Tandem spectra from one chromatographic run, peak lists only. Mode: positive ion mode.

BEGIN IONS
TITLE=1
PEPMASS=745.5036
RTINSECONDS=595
134.9843 5
184.0736 35
200.9496 8
208.8865 3
218.0718 5
267.2600 3
336.9242 8
338.9644 3
412.8463 4
462.8683 3
605.5328 5
606.5676 6
685.2891 8
685.4385 100
686.3273 6
686.4281 35
687.4438 13
688.4206 3
END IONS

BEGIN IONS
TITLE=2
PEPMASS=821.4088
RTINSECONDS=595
146.9792 2
184.0730 4
216.9248 5
226.9468 4
463.2208 4
685.2960 7
685.4354 100
686.4390 38
687.4472 11
759.5344 3
819.5407 2
END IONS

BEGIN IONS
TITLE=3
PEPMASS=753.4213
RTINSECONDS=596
134.9994 3
158.9632 4
184.0745 3
216.9220 6
218.9192 4
226.9513 13
551.4303 2
573.4621 2
685.4341 100
686.2433 4
686.3022 5
686.4380 48
687.3476 3
687.4227 9
688.4564 2
END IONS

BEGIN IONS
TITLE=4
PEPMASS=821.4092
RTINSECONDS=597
135.0013 7
146.9701 6
157.0821 6
184.0728 18
200.9497 8
216.9225 30
218.9192 15
226.9503 37
352.8864 7
463.1713 5
463.2205 24
635.5226 5
685.1976 5
685.4308 100
686.4350 50
687.4263 10
759.5021 6
819.5073 8
END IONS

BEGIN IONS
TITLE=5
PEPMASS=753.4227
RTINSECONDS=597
149.0197 7
158.9622 11
184.0698 10
206.8893 7
216.9238 100
218.9198 28
226.9494 61
227.9518 7
270.9577 10
270.9831 9
342.8526 9
362.9138 12
410.8539 9
685.3217 10
685.4319 75
686.3538 11
686.4360 59
687.4202 11
END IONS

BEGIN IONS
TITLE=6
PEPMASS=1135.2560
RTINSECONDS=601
216.9272 9
226.9506 37
270.9642 11
294.9366 9
355.0659 22
356.0722 19
357.0611 19
359.0268 12
371.0992 30
372.1154 9
373.0851 12
429.0977 8
430.9143 10
445.1236 12
446.1107 11
464.9076 9
808.5861 9
1135.2485 100
END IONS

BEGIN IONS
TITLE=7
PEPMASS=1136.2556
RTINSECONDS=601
158.9629 11
218.9225 7
226.9510 27
270.9786 12
294.9362 12
352.8970 7
355.0638 10
357.0590 14
362.9278 11
371.1139 11
373.0614 7
429.0893 11
430.0908 10
590.8201 7
808.5848 7
809.5952 9
834.6144 7
1136.2495 100
END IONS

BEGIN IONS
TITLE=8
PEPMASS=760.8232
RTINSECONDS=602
125.0005 5
158.9628 19
184.0279 5
184.0737 82
185.0775 4
200.9499 4
216.9216 44
218.9198 14
226.9134 11
226.9498 100
227.9464 6
294.9276 7
352.8873 8
353.9044 4
354.8913 5
362.9135 6
362.9406 4
420.8799 8
END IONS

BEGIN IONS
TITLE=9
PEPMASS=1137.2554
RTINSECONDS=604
158.9624 12
216.9196 7
226.9478 33
357.0614 8
358.0576 5
371.0959 8
410.8560 6
420.8889 7
429.0889 6
430.9154 8
447.0832 5
447.1223 6
488.8622 6
614.8029 8
651.5314 6
1135.1143 14
1135.2659 84
1137.2565 100
END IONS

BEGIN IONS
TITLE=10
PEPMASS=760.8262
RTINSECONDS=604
135.0032 6
158.9630 19
176.0665 4
184.0733 100
185.0783 10
216.9238 52
218.9184 20
226.9504 90
227.9543 5
280.9866 4
294.9366 10
352.8702 6
352.8987 11
354.8970 6
362.9230 4
420.8858 8
422.8831 4
577.5298 4
END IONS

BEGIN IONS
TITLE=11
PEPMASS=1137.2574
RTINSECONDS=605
135.0047 4
158.9655 5
216.9184 7
226.9515 17
270.9759 8
355.0750 4
357.0587 8
361.0406 5
362.9111 4
362.9388 4
373.0895 5
420.8952 5
429.0885 6
464.9120 4
782.5590 6
1135.0330 7
1135.2557 76
1137.2588 100
END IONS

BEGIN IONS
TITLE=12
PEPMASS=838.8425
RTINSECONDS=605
136.1524 3
146.9803 14
158.9592 12
184.0703 37
185.0755 6
200.9545 5
216.9019 5
216.9229 6
218.9094 4
226.9516 100
270.9715 3
294.9377 7
308.9049 4
362.9238 21
430.8588 4
430.9028 7
438.8734 3
498.9123 4
END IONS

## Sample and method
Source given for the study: animalia
MS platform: maXis
Preparation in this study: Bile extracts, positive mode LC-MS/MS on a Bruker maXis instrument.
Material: bile
Method: positive mode LC-MS/MS, maXis
Title: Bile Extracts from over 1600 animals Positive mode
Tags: Bile Acids, Animals, Bile Salts
